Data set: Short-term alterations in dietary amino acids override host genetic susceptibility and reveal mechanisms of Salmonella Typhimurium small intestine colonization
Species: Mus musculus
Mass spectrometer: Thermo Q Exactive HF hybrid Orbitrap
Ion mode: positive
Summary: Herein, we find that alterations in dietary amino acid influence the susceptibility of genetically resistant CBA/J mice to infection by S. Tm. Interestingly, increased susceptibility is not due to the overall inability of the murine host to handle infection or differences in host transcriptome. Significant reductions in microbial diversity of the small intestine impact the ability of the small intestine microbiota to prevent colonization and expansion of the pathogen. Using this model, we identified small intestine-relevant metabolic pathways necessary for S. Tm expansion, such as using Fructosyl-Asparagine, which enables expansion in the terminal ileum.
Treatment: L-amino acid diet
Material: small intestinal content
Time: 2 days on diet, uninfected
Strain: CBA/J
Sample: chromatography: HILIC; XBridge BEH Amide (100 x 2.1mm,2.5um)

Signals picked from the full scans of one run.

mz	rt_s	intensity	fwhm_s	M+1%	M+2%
581.822	400	5.0e5	4	28	-
290.171	400	1.5e6	6	-	-
587.340	400	1.1e6	5	-	-
248.149	400	5.4e5	9	-	-
357.213	400	5.1e5	8	-	-
302.171	400	2.0e6	6	-	-
321.116	400	1.3e6	5	15	-
296.159	400	1.2e6	8	-	-
609.322	400	7.1e5	6	-	-
73.537	400	6.6e5	8	-	-
301.176	400	4.8e5	6	21	-
1014.044	400	4.6e5	4	69	-
92.037	401	5.3e5	109	-	-
198.097	401	1.0e6	4	-	-
230.139	401	8.5e5	8	11	-
373.281	401	7.7e5	5	21	-
383.116	401	2.3e6	4	-	-
264.108	401	5.5e5	5	-	-
244.079	401	5.3e5	5	-	-
155.082	402	1.3e6	6	-	-
258.134	402	8.0e5	8	15	-
383.145	402	6.4e5	7	-	-
344.181	402	5.7e5	6	20	-
257.150	402	1.3e6	5	14	-
247.129	402	6.7e5	5	-	-
212.114	402	5.2e5	5	15	-
258.097	402	8.6e5	26	-	-
494.812	402	5.2e5	2	-	-
349.150	402	4.7e5	4	-	-
333.156	403	1.0e6	4	18	-
328.186	403	8.1e5	7	-	-
637.317	403	5.5e5	4	25	-
184.072	403	2.1e6	4	8	-
724.351	403	6.6e5	5	-	-
460.276	403	5.0e5	6	-	-
130.050	404	1.5e6	2	-	-
207.080	404	8.0e5	5	-	-
615.335	404	6.9e5	7	31	-
638.348	404	1.9e6	5	29	8
353.179	404	1.5e6	4	15	-
143.082	404	1.3e6	1	-	-
211.071	404	7.7e5	3	11	-
197.090	404	1.1e6	3	-	-
211.105	404	6.9e5	4	-	-
130.050	404	1.7e6	3	-	-
334.140	405	1.2e6	5	20	-
217.155	405	1.2e6	5	11	-
331.197	405	1.0e6	6	16	-
214.127	405	8.6e5	11	7	-
282.142	405	5.7e5	4	-	-
188.103	405	5.6e5	5	-	-
277.089	405	1.3e6	5	11	-
260.161	405	7.8e5	6	15	-
74.096	405	3.7e6	19	-	-
154.098	406	9.1e5	5	-	-
478.264	406	6.8e5	6	-	-
258.156	406	5.1e5	5	-	-
175.108	406	3.2e6	6	7	-
230.096	406	6.7e5	6	-	-
732.358	406	5.1e5	4	-	-
127.050	406	1.2e6	2	-	-
972.479	407	7.2e5	6	-	-
731.354	407	1.1e6	5	-	-
160.097	407	4.4e5	7	-	-
127.050	407	1.6e6	1	-	-
188.111	408	1.8e6	3	-	-
148.043	408	1.4e6	2	-	-
134.081	408	7.8e5	2	-	-
456.282	408	6.5e5	7	-	-
494.812	408	8.0e5	1	-	-
346.091	408	1.7e6	7	-	-
343.197	408	6.4e5	18	-	-
360.069	409	8.4e5	4	-	-
478.800	409	5.6e5	5	60	-
148.043	409	1.7e6	2	6	5
284.160	409	9.8e5	8	-	-
387.296	409	4.8e5	4	21	-
127.050	409	2.0e6	4	-	-
215.150	409	9.7e5	5	12	-
292.202	409	6.6e5	4	21	-
141.066	410	9.7e5	3	-	-
334.197	410	4.5e5	5	-	-
294.146	410	1.0e6	5	11	-
495.329	410	4.4e5	4	30	-
148.043	410	1.4e6	3	-	-
266.160	410	1.3e6	5	-	-
134.081	411	1.5e6	5	6	5
429.234	411	6.4e5	5	-	-
237.135	412	4.9e5	6	12	-
458.261	412	4.6e5	6	26	-
323.003	413	8.7e5	4	-	-
122.027	413	5.1e5	9	-	-
219.010	413	2.2e6	5	-	-
620.963	413	5.8e5	4	-	-
616.819	413	2.2e6	5	70	-
315.166	413	1.8e6	5	15	13
305.134	413	1.7e6	4	14	-
120.011	413	1.3e6	6	-	-
231.170	413	7.4e5	6	17	-
213.106	414	2.2e6	5	6	4
494.812	414	6.6e5	1	-	-
146.081	414	1.9e6	2	-	-
124.087	414	5.2e5	7	-	-
314.107	415	4.4e5	11	-	-
430.230	415	5.7e5	5	-	-
393.169	415	4.8e5	7	20	-
294.101	415	1.5e6	10	-	-
436.219	415	6.5e5	5	26	-
190.098	415	2.5e6	3	12	-
530.282	415	6.1e5	5	25	-
259.104	415	4.4e5	5	-	-
164.092	416	5.1e5	8	-	-
240.036	416	1.6e6	5	-	-
342.129	416	1.4e6	6	15	-
260.160	416	9.0e5	4	-	-
303.166	416	8.8e5	11	16	-
318.166	416	8.6e5	7	17	-
277.118	416	8.3e5	4	13	-
859.966	416	6.9e5	5	96	-
192.033	416	5.5e5	6	-	-
279.155	416	5.3e5	8	-	-
146.081	417	3.0e6	4	7	-
313.114	417	1.2e6	11	-	-
494.811	417	6.0e5	1	-	-
126.103	417	3.8e6	1	-	-
407.229	417	7.7e5	7	-	-
258.108	418	1.6e6	5	11	-
713.432	418	6.8e5	4	-	-
229.118	418	1.7e6	4	12	5
246.145	418	3.1e6	2	-	-
316.137	418	6.4e5	5	-	-
239.103	419	5.3e5	5	14	-
247.129	419	3.9e6	5	-	-
277.089	419	3.5e6	3	10	2
230.114	419	8.5e5	15	10	-
494.812	419	7.4e5	2	-	-
272.134	419	5.5e5	4	12	-
984.487	419	5.3e5	4	114	-
713.933	419	5.1e5	5	43	-
255.107	419	4.8e5	4	-	-
256.081	419	8.8e5	4	12	-
206.165	420	6.8e5	2	-	-
659.387	420	6.8e5	9	32	-
334.093	420	4.6e5	4	16	-
348.176	420	6.8e5	5	15	-
902.482	420	3.3e6	5	87	-
902.231	420	1.8e6	6	-	-
485.251	420	4.9e5	5	35	-
301.150	420	2.1e6	8	-	-
97.076	421	1.2e6	2	-	-
206.165	421	1.1e6	1	-	-
90.055	421	7.5e5	2	-	-
903.234	421	1.6e6	5	-	-
132.073	421	1.0e6	1	-	-
219.134	421	7.5e5	10	-	-
460.240	421	4.9e5	5	-	-
253.166	422	1.1e6	8	15	-
110.079	422	1.1e6	2	-	-
90.055	422	1.7e6	2	-	-
432.220	422	7.9e5	6	-	-
292.202	423	3.1e6	6	19	-
206.165	423	1.9e6	3	14	-
97.076	423	1.8e6	3	5	-
127.100	423	1.1e6	4	-	-
290.171	423	8.7e5	8	15	-
317.161	423	8.2e5	5	-	-
259.165	423	7.2e5	4	-	-
903.735	423	4.8e5	4	-	-
218.133	423	4.8e5	6	-	-
133.074	423	2.1e6	3	-	-
110.079	424	1.4e6	3	5	-
367.205	424	8.2e5	5	27	-
114.066	424	9.4e5	8	-	-
223.092	424	6.1e5	6	-	-
699.919	424	5.8e5	6	87	-
132.462	424	4.4e5	6	-	-
136.048	424	6.0e5	5	-	-
154.059	424	1.1e6	6	-	-
264.143	425	4.7e5	4	-	-
771.388	425	7.6e5	4	38	-
1015.223	425	5.7e5	3	137	-
205.118	426	1.2e6	6	10	-
281.113	426	2.1e6	5	16	-
443.181	426	4.7e5	6	-	-
198.124	426	6.3e5	5	-	-
509.276	427	9.9e5	5	-	-
411.208	427	9.4e5	4	19	-
245.074	428	7.4e5	6	-	-
246.108	428	5.8e5	5	-	-
264.101	428	5.3e5	5	-	-
317.182	428	7.3e5	7	15	-
145.097	428	6.6e5	5	9	-
534.806	428	2.8e6	4	56	-
254.111	428	7.6e5	4	-	-
515.282	429	6.0e5	6	27	-
232.129	429	3.2e6	5	10	-
189.087	429	5.1e5	5	-	-
225.098	429	4.5e5	4	-	-
276.155	429	1.2e6	6	-	-
190.119	429	8.0e5	4	-	-
492.239	429	1.2e6	4	22	-
550.251	429	1.2e6	5	34	-
187.108	429	7.5e5	11	-	-
704.382	430	9.7e5	4	39	-
464.248	430	8.3e5	5	20	-
198.087	430	3.4e6	1	-	-
132.066	430	1.9e6	3	-	-
467.250	430	1.7e6	5	-	-
294.100	430	1.7e6	13	13	4
287.171	430	1.3e6	5	11	19
244.140	430	1.0e6	4	9	-
472.324	430	9.3e5	4	20	-
331.197	430	6.2e5	6	19	-
375.187	430	5.7e5	16	-	-
400.219	430	5.3e5	6	20	-
442.266	430	1.1e6	6	23	-
334.093	430	8.0e5	14	-	-
118.061	431	1.8e6	4	3	-
146.081	431	1.3e6	12	10	-
387.224	431	1.2e6	7	20	-
204.134	431	1.2e6	23	-	-
409.206	431	4.8e5	6	20	-
314.107	431	5.9e5	11	15	-
852.212	431	5.1e5	4	-	-
342.156	432	1.1e6	5	-	-
342.166	432	7.7e5	14	-	-
851.711	432	1.2e6	5	-	-
259.005	432	8.7e5	4	-	-
494.812	432	6.1e5	1	-	-
311.124	432	8.5e5	5	-	-
851.209	432	5.1e5	6	-	-
374.203	433	1.1e6	5	20	-
851.961	433	7.7e5	5	-	-
179.049	433	6.4e5	4	-	-
678.418	433	6.3e5	6	-	-
314.171	433	5.6e5	17	17	-
297.156	433	8.7e5	5	-	-
494.812	433	6.5e5	1	-	-
110.071	434	1.4e6	5	8	-
204.134	434	1.2e6	1	-	-
851.460	434	1.0e6	5	-	-
861.716	434	8.5e5	4	-	-
990.985	434	5.9e5	5	103	-
280.132	434	5.6e5	4	-	-
373.281	434	5.6e5	5	21	-
259.093	434	2.9e6	10	-	-
658.424	434	1.4e6	5	35	-
861.967	434	7.6e5	5	-	-
156.077	434	5.8e5	6	-	-
132.077	434	3.8e6	6	-	-
220.069	434	5.0e5	5	-	-
861.466	434	4.5e5	5	78	-
294.145	434	8.5e5	5	17	-
862.218	434	5.6e5	5	-	-
303.145	435	3.0e6	5	-	-
189.123	435	2.2e6	6	-	-
640.439	435	8.2e5	5	33	-
485.272	435	5.9e5	5	28	-
288.155	435	1.0e6	13	-	-
348.176	436	7.0e5	8	-	-
204.134	437	1.2e6	9	-	-
494.811	437	4.7e5	1	-	-
173.092	438	2.6e6	2	8	-
189.123	438	3.6e6	3	9	-
203.114	438	1.1e6	6	11	-
280.130	438	5.7e5	3	-	-
173.092	439	3.0e6	3	7	-
563.818	439	5.6e5	5	38	-
232.152	439	1.6e6	5	8	-
320.181	439	7.5e5	5	14	-
401.287	439	4.6e5	5	25	-
563.316	440	9.3e5	5	-	-
306.166	440	9.0e5	5	16	-
188.092	440	4.7e5	5	-	-
304.150	440	1.1e6	21	-	-
522.806	440	5.7e5	4	64	-
437.239	440	4.6e5	5	28	-
587.828	441	1.1e6	4	56	-
244.129	441	7.1e5	6	-	-
190.119	442	1.0e6	11	-	-
159.077	442	6.1e5	5	-	-
190.119	443	1.0e6	3	-	-
587.413	443	6.5e5	5	-	-
269.124	443	5.8e5	5	-	-
216.123	443	6.6e5	25	-	-
302.121	444	3.8e6	24	-	-
161.092	444	1.9e6	5	7	-
347.192	444	1.7e6	5	17	-
369.174	444	4.6e5	4	15	-
456.318	445	1.1e6	7	24	-
204.134	445	9.9e5	2	-	-
303.124	445	5.1e5	24	-	-
263.132	445	2.5e6	25	-	-
376.171	445	4.8e5	7	-	-
233.113	445	1.8e6	5	-	-
232.129	445	6.9e5	5	12	-
282.143	445	9.2e5	25	-	-
737.376	446	1.1e6	5	43	8
755.381	446	6.4e5	4	18	45
367.150	446	4.9e5	10	-	-
283.140	446	3.2e6	5	-	-
344.134	446	9.2e5	29	-	-
712.377	446	5.2e5	4	38	-
102.055	446	2.5e6	2	4	-
74.060	446	2.3e6	3	-	-
204.134	446	1.0e6	20	-	-
276.155	446	9.3e5	8	-	-
292.202	446	7.9e5	5	21	-
754.880	446	7.6e5	4	-	-
244.118	446	6.9e5	25	-	-
366.214	446	6.0e5	12	22	-
260.124	446	5.0e5	7	-	-
70.033	446	4.6e5	25	-	-
234.134	447	4.9e5	21	-	-
284.143	447	4.4e5	5	-	-
245.113	447	3.8e6	6	10	-
184.072	447	1.1e6	6	11	-
636.348	447	8.7e5	4	62	-
303.166	447	5.3e5	11	18	-
749.424	448	9.5e5	5	16	-
362.192	448	5.1e5	5	-	-
388.219	448	6.7e5	5	20	-
175.071	448	1.7e6	5	-	-
279.101	448	1.2e6	5	16	6
205.118	448	8.1e5	5	15	-
280.148	448	5.0e5	7	-	-
721.399	448	5.0e5	5	35	-
288.155	448	4.7e5	6	-	-
148.043	449	8.6e5	5	-	-
748.406	449	5.4e5	7	-	-
278.114	449	4.6e5	5	-	-
749.757	449	7.1e5	5	-	-
373.281	449	9.5e5	6	18	-
494.811	449	6.5e5	2	-	-
280.132	449	5.4e5	6	-	-
303.119	449	1.1e6	5	13	-
749.088	449	8.3e5	4	-	-
249.674	450	4.9e5	6	-	-
562.225	450	4.7e5	5	30	-
498.340	450	1.6e6	6	25	-
329.182	450	1.1e6	6	15	-
793.932	450	6.4e5	4	86	-
76.039	451	2.4e6	1	-	-
236.176	451	9.5e5	5	13	-
359.192	451	5.2e5	9	-	-
200.176	451	8.6e5	4	11	-
76.039	452	3.2e6	1	3	-
307.100	452	6.2e5	5	-	-
216.134	452	5.0e5	4	14	-
256.093	452	6.9e5	6	-	-
214.082	452	5.7e5	4	-	-
486.197	452	5.4e5	4	29	-
76.039	452	3.2e6	3	-	-
333.177	452	1.3e6	6	16	-
350.101	453	8.6e5	4	13	-
702.356	453	6.6e5	5	35	-
857.513	453	6.5e5	4	84	-
306.166	453	6.4e5	6	-	-
320.181	453	5.8e5	6	-	-
618.345	453	5.3e5	4	24	-
572.011	454	6.3e5	4	82	-
289.150	454	5.3e5	5	17	-
310.140	454	7.7e5	4	19	-
230.114	454	7.6e5	7	11	-
278.130	454	5.5e5	7	-	-
560.319	455	1.2e6	7	31	-
345.177	455	8.4e5	5	15	-
623.303	455	4.8e5	6	-	-
401.287	455	5.3e5	5	22	-
246.145	455	5.3e5	5	11	-
494.811	455	9.3e5	3	-	-
232.118	455	8.6e5	27	-	-
347.192	455	1.0e6	5	15	-
248.113	456	1.4e6	5	13	-
278.115	456	5.9e5	5	28	-
414.198	456	4.7e5	7	-	-
561.251	456	4.5e5	5	-	-
312.127	456	5.8e5	5	-	-
311.124	457	3.7e6	5	-	-
341.182	457	1.2e6	8	17	-
572.220	458	5.5e5	4	25	-
659.361	458	7.4e5	5	69	-
388.219	458	5.0e5	4	-	-
499.266	459	9.1e5	8	32	11
278.114	459	6.5e5	12	-	-
383.204	459	4.8e5	8	-	-
269.161	459	3.4e6	5	12	-
233.113	459	7.9e5	6	12	-
641.332	459	6.5e5	4	31	-
815.387	459	5.2e5	6	45	-
181.134	460	1.8e6	6	-	-
494.811	460	6.3e5	1	-	-
365.139	460	5.7e5	6	21	-
191.103	460	1.4e6	5	9	-
231.098	460	4.4e5	6	-	-
873.522	461	2.7e6	5	-	-
437.265	461	6.3e5	5	62	-
362.086	461	4.6e5	5	-	-
518.806	461	1.8e6	5	51	-
331.161	462	9.8e5	5	-	-
